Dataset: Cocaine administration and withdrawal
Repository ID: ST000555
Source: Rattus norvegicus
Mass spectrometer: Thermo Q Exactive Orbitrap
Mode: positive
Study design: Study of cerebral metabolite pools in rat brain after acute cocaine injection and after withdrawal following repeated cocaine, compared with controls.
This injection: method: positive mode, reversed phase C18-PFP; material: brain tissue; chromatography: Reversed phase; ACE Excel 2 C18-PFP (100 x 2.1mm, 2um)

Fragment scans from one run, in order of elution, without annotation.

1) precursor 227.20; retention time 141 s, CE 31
100.14 (6), 117.13 (2), 209.16 (100), 210.20 (3)

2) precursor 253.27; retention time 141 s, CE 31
154.15 (3), 197.15 (2), 210.26 (2), 225.26 (100), 226.27 (7)

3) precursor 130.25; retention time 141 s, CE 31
57.14 (17), 74.11 (100), 75.23 (3), 84.11 (8), 102.15 (2), 112.13 (6), 130.18 (51)

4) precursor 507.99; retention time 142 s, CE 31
225.14 (39), 401.85 (5), 415.30 (11), 446.32 (12), 450.88 (14), 464.84 (33), 484.52 (100), 485.58 (10), 489.89 (8), 495.79 (61)

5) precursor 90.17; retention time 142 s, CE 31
60.70 (8), 61.42 (14), 62.10 (36), 72.04 (100), 73.23 (8)

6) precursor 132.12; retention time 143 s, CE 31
74.16 (3), 75.19 (3), 86.11 (100)

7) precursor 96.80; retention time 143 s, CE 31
55.22 (32), 68.21 (10), 69.17 (100), 79.10 (18)

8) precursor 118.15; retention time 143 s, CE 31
72.12 (100)

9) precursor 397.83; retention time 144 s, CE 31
156.08 (31), 157.09 (20), 255.31 (20), 318.35 (53), 339.66 (86), 340.27 (16), 353.93 (100), 358.74 (34), 385.76 (97), 391.62 (53)

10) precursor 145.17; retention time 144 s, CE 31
85.14 (100), 86.17 (6), 99.15 (4), 103.17 (5), 127.05 (50)

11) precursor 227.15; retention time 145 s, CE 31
100.15 (6), 117.17 (2), 209.18 (100)

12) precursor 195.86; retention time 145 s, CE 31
133.16 (3), 137.17 (4), 138.25 (3), 153.05 (3), 154.16 (8), 163.93 (100), 168.14 (3), 177.08 (6), 178.05 (8), 181.66 (3)

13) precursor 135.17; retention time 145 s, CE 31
89.16 (100), 107.06 (2)

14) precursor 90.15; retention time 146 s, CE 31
60.25 (4), 60.96 (4), 61.86 (66), 72.07 (100), 73.20 (9)

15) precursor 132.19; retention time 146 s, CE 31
86.16 (100)

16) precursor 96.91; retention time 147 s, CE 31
53.64 (3), 55.12 (10), 67.23 (3), 68.03 (10), 69.12 (100), 79.08 (38), 97.07 (15)

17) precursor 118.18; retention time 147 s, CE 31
72.22 (100)

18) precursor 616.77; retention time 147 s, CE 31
185.00 (16), 543.25 (32), 549.35 (100), 555.23 (54), 586.94 (13), 592.90 (23), 598.67 (15), 604.59 (69), 605.52 (15), 607.01 (30)

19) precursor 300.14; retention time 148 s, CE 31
283.12 (100)

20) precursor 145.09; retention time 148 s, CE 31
85.11 (100), 86.16 (6), 99.21 (4), 103.19 (5), 127.04 (50)

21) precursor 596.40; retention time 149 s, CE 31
452.30 (12), 452.93 (8), 460.62 (100), 487.99 (45), 488.92 (8), 492.75 (7), 493.44 (6), 501.96 (91), 502.98 (10), 525.87 (22)

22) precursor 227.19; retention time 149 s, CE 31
100.15 (5), 209.20 (100), 210.18 (2)

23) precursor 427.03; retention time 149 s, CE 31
129.17 (25), 130.12 (22), 147.14 (47), 253.13 (100), 260.15 (33), 284.73 (28), 334.35 (16), 384.91 (50), 417.79 (30), 418.62 (19)

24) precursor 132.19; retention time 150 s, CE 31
86.18 (100)

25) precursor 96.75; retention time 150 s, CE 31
54.96 (13), 56.09 (3), 67.27 (6), 69.23 (100), 79.11 (63)

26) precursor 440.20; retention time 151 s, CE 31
135.09 (3), 152.09 (31), 153.14 (3), 176.25 (2), 194.13 (2), 223.11 (100), 224.22 (11), 393.87 (2)

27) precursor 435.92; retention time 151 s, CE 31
175.14 (4), 203.12 (13), 317.24 (4), 342.97 (17), 351.93 (10), 356.88 (12), 412.41 (5), 417.84 (7), 421.37 (19), 423.85 (100)

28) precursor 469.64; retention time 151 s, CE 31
161.17 (5), 189.03 (12), 286.19 (4), 402.45 (10), 416.37 (6), 442.92 (8), 446.32 (6), 448.90 (100), 451.55 (5), 457.63 (33)

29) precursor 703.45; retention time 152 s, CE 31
543.08 (25), 551.90 (73), 552.54 (43), 609.56 (48), 638.12 (67), 647.08 (55), 681.57 (31), 685.34 (31), 686.10 (32), 694.60 (100)

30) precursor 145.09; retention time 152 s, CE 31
85.12 (100), 86.13 (6), 99.09 (4), 103.19 (4), 127.02 (48)

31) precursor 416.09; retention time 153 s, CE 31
340.16 (2), 343.14 (5), 399.03 (100)

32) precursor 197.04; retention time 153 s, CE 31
151.13 (7), 163.98 (5), 169.11 (6), 178.22 (11), 179.05 (100)

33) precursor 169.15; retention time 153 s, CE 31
151.12 (100), 152.19 (3)

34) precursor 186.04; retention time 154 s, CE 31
110.12 (100), 111.08 (13), 139.06 (4), 140.09 (2), 156.96 (4), 167.08 (36), 168.06 (9), 169.07 (8), 170.10 (5)

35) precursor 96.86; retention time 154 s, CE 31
68.18 (24), 69.04 (51), 79.20 (100)

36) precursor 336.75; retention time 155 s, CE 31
278.12 (28), 290.03 (20), 291.22 (31), 294.33 (16), 295.12 (100), 308.39 (16), 309.22 (23), 318.17 (19), 319.23 (32), 320.23 (22)

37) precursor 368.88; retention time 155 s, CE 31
185.05 (100), 295.16 (20), 324.22 (23), 327.21 (26), 338.21 (38), 339.18 (48), 341.20 (32), 350.18 (25), 351.19 (32), 352.24 (23)

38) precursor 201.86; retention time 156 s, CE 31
142.15 (12), 143.09 (100), 155.15 (16), 156.10 (25), 159.03 (55), 160.11 (13), 173.12 (13), 183.07 (49), 184.11 (64), 185.12 (26)

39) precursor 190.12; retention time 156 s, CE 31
144.14 (7), 172.00 (100), 173.11 (9), 190.04 (24)

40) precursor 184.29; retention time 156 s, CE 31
109.12 (10), 110.11 (100), 166.18 (3), 167.11 (28)

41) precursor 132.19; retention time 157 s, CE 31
86.14 (100)

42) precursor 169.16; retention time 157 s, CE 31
150.23 (19), 151.10 (100), 152.11 (3)

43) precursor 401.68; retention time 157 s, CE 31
315.28 (37), 317.18 (35), 343.26 (31), 356.29 (100), 357.10 (37), 358.16 (72), 382.32 (37), 383.21 (75), 384.18 (74), 385.06 (44)

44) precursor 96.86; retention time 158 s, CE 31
55.20 (39), 66.93 (8), 68.15 (24), 69.20 (100), 79.20 (27), 82.05 (5), 97.21 (9)

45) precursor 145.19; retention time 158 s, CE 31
85.14 (100), 86.10 (6), 99.07 (4), 103.18 (4), 127.04 (50)

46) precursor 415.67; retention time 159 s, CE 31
329.21 (8), 338.22 (7), 355.26 (23), 356.05 (100), 372.24 (5), 385.26 (6), 397.12 (37), 398.15 (33), 399.07 (14), 406.50 (5)

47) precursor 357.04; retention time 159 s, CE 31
242.32 (6), 260.19 (9), 269.82 (14), 292.24 (9), 301.00 (9), 325.31 (27), 338.95 (13), 340.13 (100), 347.83 (41), 350.52 (7)

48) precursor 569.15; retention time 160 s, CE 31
223.10 (100), 224.23 (12), 447.22 (9), 510.84 (11), 511.53 (5), 514.06 (3), 516.94 (11), 535.81 (8), 546.27 (4), 556.90 (15)

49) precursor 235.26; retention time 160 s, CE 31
86.14 (100), 87.21 (3)

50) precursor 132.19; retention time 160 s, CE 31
86.12 (100)

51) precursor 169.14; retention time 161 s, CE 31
150.19 (39), 151.11 (100), 152.19 (4)

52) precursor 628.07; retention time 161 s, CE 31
201.07 (60), 430.08 (32), 556.56 (74), 558.24 (28), 578.79 (42), 582.14 (81), 598.96 (26), 602.71 (36), 614.35 (31), 618.60 (100)

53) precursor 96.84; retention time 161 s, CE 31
55.20 (24), 69.15 (100), 78.08 (7), 79.16 (50)

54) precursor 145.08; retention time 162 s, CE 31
85.11 (100), 86.09 (6), 99.14 (4), 103.12 (5), 127.05 (50)

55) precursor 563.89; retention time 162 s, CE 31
312.35 (58), 425.54 (42), 461.97 (28), 468.16 (29), 504.97 (62), 510.80 (100), 539.14 (30), 543.97 (80), 551.87 (27), 555.15 (40)

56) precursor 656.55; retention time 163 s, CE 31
245.16 (4), 563.15 (5), 569.58 (4), 591.18 (5), 595.14 (9), 595.76 (15), 643.34 (12), 644.82 (100), 647.18 (8), 647.87 (5)

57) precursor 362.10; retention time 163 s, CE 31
344.13 (100)

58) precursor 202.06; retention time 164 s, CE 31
154.15 (5), 155.08 (27), 156.07 (100), 157.11 (6), 183.95 (3), 184.96 (10)

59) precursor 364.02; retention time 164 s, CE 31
345.15 (59), 346.13 (100)

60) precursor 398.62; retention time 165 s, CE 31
245.98 (100), 306.96 (62), 338.81 (74), 352.28 (93), 353.79 (84), 354.89 (60), 380.13 (73), 381.20 (60), 382.19 (80), 383.34 (85)

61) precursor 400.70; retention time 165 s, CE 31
154.07 (9), 196.22 (9), 199.43 (11), 200.08 (100), 201.07 (51), 202.06 (24), 331.37 (16), 341.24 (15), 382.27 (9), 383.25 (14)

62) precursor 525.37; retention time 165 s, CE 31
217.10 (13), 245.03 (23), 416.15 (6), 427.35 (7), 476.58 (13), 483.89 (100), 502.29 (6), 511.57 (70), 514.84 (30), 515.76 (19)

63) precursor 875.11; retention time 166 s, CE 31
663.93 (29), 793.52 (41), 817.25 (19), 823.24 (100), 830.65 (34), 836.29 (34), 837.02 (20), 853.34 (22), 862.88 (62), 863.68 (29)

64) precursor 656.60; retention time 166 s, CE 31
416.19 (4), 563.23 (3), 569.33 (3), 591.22 (4), 595.41 (21), 623.52 (12), 639.00 (3), 643.26 (8), 644.86 (100), 647.57 (15)

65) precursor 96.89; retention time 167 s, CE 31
55.16 (50), 67.19 (5), 68.35 (29), 69.13 (100), 79.10 (78), 96.88 (6)

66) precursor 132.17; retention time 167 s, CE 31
86.11 (100)

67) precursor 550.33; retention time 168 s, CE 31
215.17 (12), 243.19 (27), 317.33 (8), 463.49 (19), 500.60 (5), 510.56 (5), 528.57 (10), 529.35 (7), 532.28 (19), 538.34 (100)

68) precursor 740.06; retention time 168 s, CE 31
235.18 (21), 263.04 (17), 578.17 (8), 644.82 (100), 670.09 (18), 674.17 (73), 675.13 (12), 681.56 (25), 682.30 (14), 687.38 (16)

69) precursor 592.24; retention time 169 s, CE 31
235.13 (30), 263.13 (33), 426.00 (12), 448.92 (20), 483.89 (100), 504.14 (19), 511.46 (32), 512.73 (13), 515.86 (15), 566.85 (10)

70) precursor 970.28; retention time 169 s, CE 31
925.65 (45), 926.54 (54), 929.43 (60), 930.30 (40), 940.38 (83), 943.73 (100), 944.38 (60), 947.59 (40), 957.53 (37), 959.43 (63)

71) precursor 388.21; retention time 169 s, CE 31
371.17 (100)

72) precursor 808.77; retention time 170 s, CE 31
774.64 (22), 776.76 (34), 782.22 (17), 783.85 (44), 786.69 (100), 787.57 (23), 789.67 (26), 794.43 (19), 795.18 (29), 798.22 (22)

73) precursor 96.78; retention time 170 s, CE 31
55.32 (18), 67.40 (6), 68.07 (11), 69.18 (100), 79.27 (4), 97.18 (9)

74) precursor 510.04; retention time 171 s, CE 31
177.19 (22), 205.06 (27), 333.11 (18), 334.08 (5), 449.44 (11), 454.42 (97), 458.84 (100), 493.25 (8), 495.39 (4), 501.05 (8)

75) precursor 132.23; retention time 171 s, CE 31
86.22 (100)

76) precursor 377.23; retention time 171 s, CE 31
243.11 (100), 244.10 (12), 359.21 (14), 360.18 (3)

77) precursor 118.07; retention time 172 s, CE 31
72.21 (100)

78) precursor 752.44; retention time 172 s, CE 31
678.62 (41), 713.30 (31), 719.68 (31), 728.84 (38), 731.90 (31), 733.38 (43), 734.61 (31), 735.96 (100), 740.31 (88), 742.11 (44)

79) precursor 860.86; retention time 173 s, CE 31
617.30 (47), 703.70 (88), 768.36 (95), 785.44 (48), 794.69 (59), 803.70 (49), 817.67 (100), 818.32 (68), 837.59 (68), 850.99 (86)

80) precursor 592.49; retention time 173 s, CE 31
245.23 (14), 416.17 (7), 483.94 (8), 531.26 (9), 553.57 (8), 559.37 (100), 563.15 (7), 576.91 (9), 579.22 (32), 583.62 (27)

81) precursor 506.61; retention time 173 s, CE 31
177.08 (27), 205.03 (25), 333.07 (15), 449.32 (5), 450.89 (100), 455.33 (79), 463.17 (8), 488.68 (7), 495.03 (5), 497.80 (6)

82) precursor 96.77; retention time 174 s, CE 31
55.03 (26), 69.01 (100), 79.15 (51), 97.11 (3)

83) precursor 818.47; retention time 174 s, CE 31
559.18 (14), 577.25 (12), 644.78 (63), 681.56 (16), 755.40 (33), 756.29 (12), 763.78 (13), 768.40 (100), 793.57 (77), 805.05 (11)

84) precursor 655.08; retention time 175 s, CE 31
478.16 (7), 483.87 (19), 559.19 (6), 566.88 (7), 577.18 (8), 595.48 (6), 614.74 (6), 630.22 (4), 644.19 (6), 644.81 (100)

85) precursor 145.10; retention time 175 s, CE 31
85.11 (100), 86.12 (6), 99.06 (4), 103.17 (4), 127.06 (49)

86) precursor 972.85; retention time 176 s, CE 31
928.93 (45), 932.40 (68), 939.45 (36), 943.01 (81), 944.06 (41), 946.44 (100), 947.21 (52), 957.12 (33), 960.41 (32), 961.93 (31)

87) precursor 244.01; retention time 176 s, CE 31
198.01 (100), 199.03 (7), 226.89 (11)

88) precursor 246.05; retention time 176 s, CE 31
199.24 (13), 200.02 (100), 201.02 (7), 228.95 (9)

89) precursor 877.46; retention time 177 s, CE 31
518.10 (41), 665.65 (38), 693.58 (55), 717.16 (40), 726.35 (100), 791.80 (88), 824.67 (31), 830.90 (72), 832.76 (53), 840.85 (33)

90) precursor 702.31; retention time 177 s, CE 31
518.08 (10), 599.97 (8), 649.44 (8), 664.72 (35), 665.60 (100), 666.58 (16), 682.42 (17), 684.41 (10), 687.17 (8), 693.30 (10)

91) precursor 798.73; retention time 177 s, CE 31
550.03 (17), 674.29 (23), 691.35 (16), 711.57 (19), 717.32 (44), 739.25 (16), 752.98 (18), 754.60 (19), 760.38 (20), 787.05 (100)

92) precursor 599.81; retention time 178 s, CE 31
217.15 (7), 245.08 (16), 416.22 (6), 493.21 (6), 538.44 (29), 563.08 (17), 568.74 (100), 586.06 (29), 586.78 (7), 590.49 (47)

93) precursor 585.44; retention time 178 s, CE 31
345.83 (24), 444.17 (25), 466.41 (14), 518.05 (100), 520.41 (23), 536.95 (16), 538.09 (39), 540.67 (18), 542.83 (12), 545.05 (31)

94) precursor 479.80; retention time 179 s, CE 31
245.18 (4), 268.27 (9), 282.30 (7), 337.61 (18), 346.28 (61), 416.14 (10), 426.80 (100), 454.50 (8), 458.73 (7), 469.19 (8)

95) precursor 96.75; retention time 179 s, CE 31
55.20 (26), 67.09 (15), 68.52 (27), 69.17 (85), 79.10 (100)

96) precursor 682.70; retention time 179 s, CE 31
235.18 (55), 263.11 (41), 449.26 (20), 568.59 (100), 578.22 (20), 605.57 (66), 611.27 (23), 613.16 (23), 617.20 (71), 641.91 (20)

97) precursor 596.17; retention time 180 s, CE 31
217.20 (10), 245.08 (21), 534.95 (36), 546.25 (7), 562.87 (11), 563.94 (100), 564.67 (30), 582.54 (24), 583.31 (10), 587.00 (50)

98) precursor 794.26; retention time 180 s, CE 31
674.41 (28), 707.04 (26), 712.83 (63), 732.26 (18), 748.45 (26), 749.71 (34), 755.45 (20), 776.48 (20), 782.20 (100), 783.04 (36)

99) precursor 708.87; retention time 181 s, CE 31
237.25 (76), 336.26 (41), 495.29 (100), 496.41 (28), 659.23 (43), 664.99 (51), 670.82 (28), 675.56 (37), 676.18 (37), 697.37 (30)

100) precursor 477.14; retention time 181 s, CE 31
245.14 (8), 268.19 (10), 337.55 (25), 346.25 (74), 347.43 (7), 416.15 (11), 423.29 (100), 450.81 (11), 455.16 (7), 466.34 (9)
